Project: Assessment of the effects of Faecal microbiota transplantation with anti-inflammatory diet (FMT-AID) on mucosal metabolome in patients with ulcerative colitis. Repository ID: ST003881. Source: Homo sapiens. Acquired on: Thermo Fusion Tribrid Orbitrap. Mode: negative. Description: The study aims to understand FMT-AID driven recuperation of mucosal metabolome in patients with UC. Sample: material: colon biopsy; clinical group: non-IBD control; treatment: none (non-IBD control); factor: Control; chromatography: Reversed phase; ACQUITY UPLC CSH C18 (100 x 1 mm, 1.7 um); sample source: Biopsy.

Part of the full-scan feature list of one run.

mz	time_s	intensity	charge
186.0771	446	1.6e4	-
173.5398	446	1.3e4	-
391.1988	446	9.1e3	-
198.0408	446	6.8e3	-
246.0751	446	6.7e3	-
192.0666	448	3.2e4	-
130.9288	448	1.0e4	-
319.0591	450	1.5e4	-
275.1039	450	1.3e4	-
279.0811	450	1.2e4	-
113.0606	450	1.0e4	-
288.9367	450	6.7e3	-
159.8938	450	6.5e3	-
199.0013	450	5.4e3	-
170.9861	450	5.3e3	-
219.9516	452	1.7e4	-
473.2255	452	1.4e4	-
471.2448	452	1.2e4	-
222.9500	452	1.2e4	-
189.1132	452	7.1e3	-
130.9835	452	6.9e3	-
319.0956	454	5.2e4	-
300.1931	454	4.4e4	-
91.0135	454	3.8e4	-
321.0927	454	1.4e4	-
346.1146	454	1.4e4	-
340.2243	454	1.2e4	-
231.0875	454	9.9e3	-
330.2037	454	9.9e3	-
373.1505	454	8.0e3	-
351.9048	454	6.1e3	-
100.9221	454	6.1e3	-
236.9266	454	5.5e3	-
209.0456	455	5.3e4	-
90.9936	455	4.4e4	-
247.1188	455	3.3e4	-
91.0127	455	2.6e4	-
91.0139	455	2.4e4	-
233.0432	455	2.1e4	-
224.0565	455	1.7e4	-
314.2088	455	1.0e4	-
250.0335	455	7.1e3	-
147.0450	457	1.1e4	-
277.1195	457	8.3e3	-
104.9288	457	5.5e3	-
90.9938	459	5.1e4	-
204.0666	459	4.7e4	-
152.9784	459	3.9e4	-
345.1557	459	2.6e4	-
283.1553	459	1.6e4	-
222.9501	459	1.2e4	-
271.9295	459	1.1e4	-
85.0293	459	7.4e3	-
91.2350	459	7.1e3	-
159.9792	459	7.0e3	-
365.1285	459	6.4e3	-
90.7729	459	6.2e3	-
283.1189	461	7.3e4	1
199.0976	461	4.3e4	-
674.3736	461	3.8e4	-
358.1986	461	1.3e4	-
228.9942	461	1.3e4	-
206.0823	461	1.2e4	-
357.2146	461	1.2e4	-
305.0182	461	9.2e3	-
184.0979	461	6.2e3	-
68.9955	461	5.1e3	-
781.8501	462	4.1e4	-
280.9384	462	2.3e4	-
130.9283	462	9.6e3	-
89.0258	462	9.6e3	-
310.9368	462	6.2e3	-
247.0824	464	9.8e4	1
157.0505	464	4.1e4	-
251.0538	464	4.0e4	-
130.0589	464	1.5e4	-
315.0699	464	1.2e4	-
299.9244	464	1.1e4	-
144.0453	466	4.9e4	-
182.9886	466	2.2e4	-
528.7109	466	1.1e4	-
338.1724	466	1.0e4	-
180.0666	466	7.8e3	-
236.0255	466	6.3e3	-
328.8896	466	5.7e3	-
263.0514	468	4.2e4	-
91.0131	468	3.9e4	-
257.0345	468	3.3e4	-
111.0814	468	2.6e4	-
325.0220	468	1.7e4	-
345.1192	468	1.1e4	-
342.2401	468	1.0e4	-
299.1138	468	8.6e3	-
724.3257	470	9.1e4	2
270.0960	470	8.3e4	-
138.0195	470	7.7e4	-
189.0768	470	1.9e4	-
287.0860	470	1.7e4	-
302.0339	470	1.4e4	-
331.0389	470	1.1e4	-
